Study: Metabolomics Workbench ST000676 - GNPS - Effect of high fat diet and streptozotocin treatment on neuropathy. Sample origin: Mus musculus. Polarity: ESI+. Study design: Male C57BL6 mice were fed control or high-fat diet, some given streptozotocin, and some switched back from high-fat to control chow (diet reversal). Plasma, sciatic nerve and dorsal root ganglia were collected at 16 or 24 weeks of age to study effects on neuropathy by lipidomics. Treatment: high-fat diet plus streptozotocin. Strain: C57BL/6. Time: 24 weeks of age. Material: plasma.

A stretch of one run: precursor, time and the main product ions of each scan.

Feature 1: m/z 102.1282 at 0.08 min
58.0664 [2] | 60.0461 [100] |
60.0824 [17] | 74.0963 [1] |
84.0808 [1] | 102.1260 [72]

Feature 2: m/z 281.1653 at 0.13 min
84.0800 [1] | 121.0264 [3] |
122.0295 [3] | 123.0320 [3] |
149.0209 [53] | 150.0240 [77] |
151.0257 [100] | 205.0834 [4] |
206.0857 [9] | 207.0885 [19]

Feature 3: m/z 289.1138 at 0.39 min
62.0001 [4] | 87.9776 [3] |
105.0033 [46] | 112.8951 [14] |
114.8935 [17] | 138.9368 [5] |
170.8592 [3] | 206.9836 [6] |
207.0142 [18] | 289.1133 [100]

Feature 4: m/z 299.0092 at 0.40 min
112.8958 [9] | 130.9384 [13] |
135.0031 [100] | 135.0806 [16] |
165.0725 [6] | 166.9507 [12] |
187.0017 [14] | 198.9523 [9] |
200.9525 [12] | 299.0070 [76]

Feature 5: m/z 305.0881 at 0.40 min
112.8949 [8] | 114.8933 [4] |
120.9765 [33] | 138.9398 [2] |
140.9358 [4] | 207.0148 [4] |
222.9050 [2] | 222.9389 [3] |
222.9856 [5] | 305.0855 [100]

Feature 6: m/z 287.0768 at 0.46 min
122.9256 [4] | 122.9641 [4] |
136.9395 [9] | 201.0822 [5] |
204.9654 [7] | 226.9727 [3] |
226.9869 [4] | 242.9602 [5] |
270.2245 [3] | 287.0769 [100]

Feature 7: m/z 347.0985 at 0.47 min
120.9660 [100] | 285.0222 [1] |
287.0768 [82] | 303.0337 [2] |
347.1002 [61]

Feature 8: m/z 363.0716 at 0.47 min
136.9397 [100] | 302.0230 [2] |
303.0512 [30] | 346.0171 [7]

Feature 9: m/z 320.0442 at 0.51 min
158.9883 [2] | 159.0783 [1] |
169.1293 [1] | 200.0573 [1] |
225.1469 [1] | 238.1407 [1] |
278.9453 [1] | 279.0404 [14] |
302.2269 [3] | 320.0447 [100]

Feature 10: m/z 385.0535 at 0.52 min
136.9403 [26] | 303.0491 [31] |
303.0865 [4] | 303.1015 [5] |
303.1234 [12] | 317.1223 [4] |
325.0324 [24] | 325.1030 [7] |
340.9868 [5] | 385.0541 [100]

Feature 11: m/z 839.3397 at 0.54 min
425.1348 [69] | 451.7279 [2] |
453.1664 [100] | 839.3378 [13]

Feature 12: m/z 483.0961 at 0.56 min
69.0455 [10] | 119.0850 [4] |
257.0851 [6] | 352.9911 [4] |
409.1622 [13] | 409.1812 [5] |
415.2177 [11] | 423.0714 [18] |
425.1378 [100] | 483.0928 [29]

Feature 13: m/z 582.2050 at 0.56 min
141.0929 [13] | 168.1495 [16] |
184.0687 [16] | 185.0123 [12] |
432.2223 [13] | 437.2062 [15] |
438.2037 [32] | 454.1699 [100] |
478.1430 [14] | 522.1541 [16]

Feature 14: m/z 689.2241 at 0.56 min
275.1837 [4] | 409.1584 [28] |
410.1656 [9] | 425.1381 [100] |
437.1942 [36] | 438.1979 [9] |
453.1671 [29] | 463.1732 [6] |
627.1540 [9] | 689.2272 [28]

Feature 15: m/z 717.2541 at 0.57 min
437.1919 [21] | 438.1984 [6] |
439.2009 [6] | 453.1671 [100] |
491.1235 [1] | 717.2610 [8]

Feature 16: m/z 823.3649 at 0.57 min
409.1621 [27] | 437.1930 [100] |
453.1672 [1] | 823.3671 [29]

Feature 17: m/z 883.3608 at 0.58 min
437.1925 [6] | 453.1664 [100] |
455.1678 [1] | 468.1455 [1] |
469.1609 [20] | 469.2220 [2] |
497.1753 [3] | 883.3628 [25]

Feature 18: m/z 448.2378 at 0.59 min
105.0694 [2] | 129.0548 [3] |
133.0647 [77] | 147.0668 [2] |
151.0756 [4] | 279.1228 [21] |
297.1337 [100] | 413.1975 [4] |
431.2063 [58] | 448.2315 [14]

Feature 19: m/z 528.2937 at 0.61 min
119.0849 [33] | 135.0796 [15] |
281.1399 [7] | 327.1995 [8] |
415.2106 [100] | 454.1616 [5] |
454.1823 [3] | 468.1343 [10] |
511.3926 [4] | 528.2966 [42]

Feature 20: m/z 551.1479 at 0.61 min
438.1898 [1] | 453.1649 [100] |
469.1570 [2] | 491.1286 [3] |
551.1401 [17]

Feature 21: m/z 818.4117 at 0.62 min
119.0852 [9] | 135.0802 [2] |
267.1212 [2] | 281.1391 [6] |
387.1797 [28] | 397.1983 [2] |
404.2068 [17] | 415.2109 [100] |
432.2381 [48] | 818.4127 [26]

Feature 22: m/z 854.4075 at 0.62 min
436.8048 [2] | 437.1925 [54] |
438.1967 [98] | 439.1985 [99] |
440.2031 [48] | 703.3369 [1] |
837.3958 [6] | 854.4068 [100]

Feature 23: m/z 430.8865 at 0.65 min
119.0853 [12] | 133.0645 [100] |
135.0805 [5] | 279.1211 [26] |
280.1244 [3] | 296.2003 [4] |
297.1329 [81] | 413.1986 [7] |
414.2009 [9] | 415.2109 [23]

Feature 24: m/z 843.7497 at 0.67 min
415.2128 [39] | 429.2150 [8] |
429.2439 [14] | 429.2973 [8] |
432.2266 [13] | 432.2530 [11] |
453.1693 [100] | 455.1670 [32] |
456.1685 [26] | 457.1731 [26]

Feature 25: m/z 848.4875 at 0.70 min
119.0861 [14] | 120.0894 [6] |
281.1392 [7] | 282.1429 [6] |
415.2127 [74] | 416.2164 [100] |
417.2197 [72] | 432.2396 [37] |
433.2430 [51] | 434.2458 [38]

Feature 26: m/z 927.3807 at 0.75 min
437.1887 [1] | 453.1590 [15] |
455.1696 [1] | 513.1229 [5] |
513.1768 [100] | 867.3602 [45] |
927.3799 [75]

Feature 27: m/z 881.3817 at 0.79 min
437.1916 [1] | 453.1652 [27] |
466.1894 [1] | 467.1822 [100] |
881.3830 [25]

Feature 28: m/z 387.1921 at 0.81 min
83.0504 [3] | 175.0152 [31] |
227.0478 [3] | 231.0780 [6] |
275.0679 [8] | 313.1195 [8] |
314.1243 [23] | 331.1313 [85] |
370.1855 [39] | 387.1948 [100]

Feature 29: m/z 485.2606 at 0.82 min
69.0459 [10] | 71.0621 [100] |
88.1139 [70] | 89.0614 [9] |
89.1162 [23] | 325.0884 [12] |
425.1280 [12] | 450.3481 [12] |
468.1421 [9] | 468.3611 [24]

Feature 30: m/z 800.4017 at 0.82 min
119.0858 [9] | 135.0799 [3] |
281.1382 [6] | 295.1206 [1] |
313.1198 [11] | 369.1823 [55] |
386.2094 [30] | 397.1990 [2] |
415.2113 [100] | 432.2375 [28]

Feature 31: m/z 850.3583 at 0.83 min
415.2103 [8] | 416.2140 [24] |
417.2178 [31] | 418.2212 [22] |
435.1624 [100] | 436.1646 [93] |
437.1941 [42] | 438.1956 [36] |
453.1703 [9] | 454.1727 [9]

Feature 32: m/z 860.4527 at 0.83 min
119.0861 [5] | 133.1013 [4] |
281.1420 [3] | 295.1521 [2] |
415.2131 [21] | 429.2272 [100] |
432.2405 [8] | 445.2490 [2] |
446.2535 [59] | 860.4492 [27]

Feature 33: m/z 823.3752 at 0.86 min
407.1802 [7] | 408.1871 [9] |
409.1686 [40] | 437.1931 [100] |
438.1970 [13] | 439.1989 [9] |
453.1652 [11] | 454.1726 [4] |
455.1666 [10] | 823.3754 [82]

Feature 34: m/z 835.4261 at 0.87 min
287.1457 [2] | 419.1854 [4] |
420.1852 [6] | 421.1660 [4] |
421.2155 [100] | 437.1920 [68] |
438.1898 [1] | 453.1641 [1]

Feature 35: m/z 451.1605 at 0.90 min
119.0861 [2] | 175.0165 [3] |
331.1283 [10] | 339.0412 [3] |
377.0866 [6] | 387.1926 [5] |
395.1026 [14] | 433.1582 [6] |
434.1808 [10] | 451.1645 [100]

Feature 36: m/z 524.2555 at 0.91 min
331.1308 [10] | 339.0430 [2] |
377.0915 [5] | 383.2544 [1] |
387.1953 [8] | 395.1012 [19] |
433.1568 [8] | 451.1652 [100] |
507.2258 [8] | 524.2545 [22]

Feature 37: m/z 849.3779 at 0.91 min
415.2109 [4] | 416.2143 [10] |
417.2186 [9] | 418.2194 [5] |
433.2392 [2] | 434.2456 [3] |
435.1605 [100] | 437.1940 [30] |
453.1671 [14] | 849.3757 [34]

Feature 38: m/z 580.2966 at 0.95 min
88.1130 [2] | 184.1454 [2] |
301.1407 [22] | 302.1443 [17] |
385.2799 [6] | 437.1760 [3] |
521.2065 [8] | 524.2606 [3] |
563.2598 [3] | 580.3014 [100]

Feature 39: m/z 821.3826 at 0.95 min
407.1826 [83] | 423.1593 [2] |
437.1938 [100] | 453.1675 [13] |
821.3836 [57]

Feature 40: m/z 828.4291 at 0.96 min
119.0853 [15] | 263.1291 [15] |
281.1403 [3] | 372.3114 [4] |
397.1996 [100] | 414.2263 [96] |
415.2117 [59] | 432.2386 [34] |
437.1915 [5] | 828.4307 [54]

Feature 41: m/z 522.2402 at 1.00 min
105.0698 [4] | 119.0490 [2] |
260.9939 [4] | 265.1048 [3] |
337.0224 [9] | 385.1656 [5] |
393.0860 [39] | 449.1488 [100] |
505.2209 [31] | 522.2443 [36]

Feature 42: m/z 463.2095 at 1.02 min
59.0636 [12] | 257.0250 [3] |
301.1424 [3] | 342.0080 [6] |
359.1919 [5] | 422.1785 [4] |
433.2074 [7] | 446.1084 [4] |
446.1927 [3] | 463.2132 [100]

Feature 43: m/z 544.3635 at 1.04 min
88.1124 [100] | 119.0845 [4] |
184.0720 [66] | 185.0757 [9] |
186.0783 [6] | 457.2811 [3] |
457.2999 [4] | 526.3231 [13]

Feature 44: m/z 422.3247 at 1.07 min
85.0295 [5] | 175.0083 [2] |
293.0387 [1] | 321.2357 [2] |
349.1018 [13] | 363.2573 [2] |
369.2664 [1] | 405.1528 [13] |
405.1751 [5] | 422.3245 [100]

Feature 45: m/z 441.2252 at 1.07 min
59.0623 [54] | 119.0851 [100] |
133.0672 [23] | 177.1069 [19] |
180.9780 [24] | 283.1709 [35] |
359.1940 [17] | 380.9429 [28] |
424.3223 [26] | 424.3408 [68]

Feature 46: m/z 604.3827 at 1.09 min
177.1287 [29] | 184.0699 [24] |
207.1073 [49] | 263.1640 [100] |
429.3272 [39] | 475.2168 [27] |
531.2795 [35] | 545.1948 [18] |
545.2202 [35] | 546.3502 [70]

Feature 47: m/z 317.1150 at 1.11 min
141.1269 [4] | 236.2435 [5] |
246.2276 [7] | 256.9634 [9] |
264.2404 [16] | 281.2442 [9] |
282.2509 [100] | 299.2573 [5] |
300.2618 [51] | 317.1142 [80]

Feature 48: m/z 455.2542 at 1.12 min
58.8900 [1] | 59.0622 [33] |
263.1291 [1] | 321.1670 [1] |
395.2341 [1] | 397.2072 [1] |
414.2844 [1] | 455.2528 [100]

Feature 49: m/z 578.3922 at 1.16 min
184.0726 [36] | 502.3272 [4] |
520.3393 [100] | 566.3228 [2] |
578.3925 [16]

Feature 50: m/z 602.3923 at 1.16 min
184.0726 [31] | 526.3298 [4] |
544.3393 [100] | 602.3909 [19]

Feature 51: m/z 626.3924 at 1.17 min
104.1076 [2] | 184.0730 [17] |
550.3293 [6] | 568.3383 [100] |
626.3909 [14]

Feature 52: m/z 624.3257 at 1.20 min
146.9802 [5] | 461.2031 [8] |
483.2459 [35] | 503.1898 [63] |
507.2501 [3] | 542.3190 [100] |
564.2395 [23] | 564.3019 [7] |
566.3367 [9] | 624.3211 [64]

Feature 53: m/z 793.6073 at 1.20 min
184.0729 [15] | 520.3391 [100] |
532.2524 [4] | 566.3034 [5] |
567.3369 [3] | 590.3291 [3] |
591.3008 [2] | 689.3176 [3] |
689.3441 [2] | 793.6133 [18]

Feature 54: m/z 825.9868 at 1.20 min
483.2465 [21] | 507.2466 [19] |
520.3359 [18] | 531.2385 [14] |
542.3215 [100] | 544.3394 [14] |
566.3188 [89] | 568.3254 [16] |
590.3279 [47] | 825.9765 [87]

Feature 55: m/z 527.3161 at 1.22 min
355.2833 [2] | 385.2707 [11] |
386.2766 [100] | 509.2802 [14]

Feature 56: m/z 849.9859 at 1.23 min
483.2479 [5] | 507.2372 [11] |
531.2284 [7] | 531.2476 [12] |
532.2572 [5] | 542.3201 [25] |
566.3218 [53] | 568.3360 [14] |
590.3142 [100] | 849.9784 [53]

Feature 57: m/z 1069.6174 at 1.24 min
184.0732 [3] | 526.3291 [2] |
542.3212 [2] | 543.3245 [3] |
544.3387 [100] | 568.3388 [29] |
1069.6295 [85]

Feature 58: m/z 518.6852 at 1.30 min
104.1083 [28] | 184.0717 [100] |
415.2123 [34] | 427.2124 [20] |
455.1886 [45] | 456.1915 [29] |
459.2537 [22] | 500.3127 [28] |
501.2453 [30] | 502.3234 [34]

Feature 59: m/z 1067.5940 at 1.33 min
483.2482 [5] | 507.2484 [3] |
520.3406 [8] | 521.3412 [6] |
522.3487 [2] | 542.3221 [100] |
544.3331 [3] | 547.3557 [2] |
566.3216 [51] | 590.3224 [5]

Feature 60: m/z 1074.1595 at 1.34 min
483.2482 [14] | 520.3373 [57] |
521.3384 [18] | 542.3203 [86] |
543.3245 [32] | 544.3380 [44] |
566.3148 [17] | 1061.6567 [100] |
1062.6582 [92] | 1063.6735 [21]
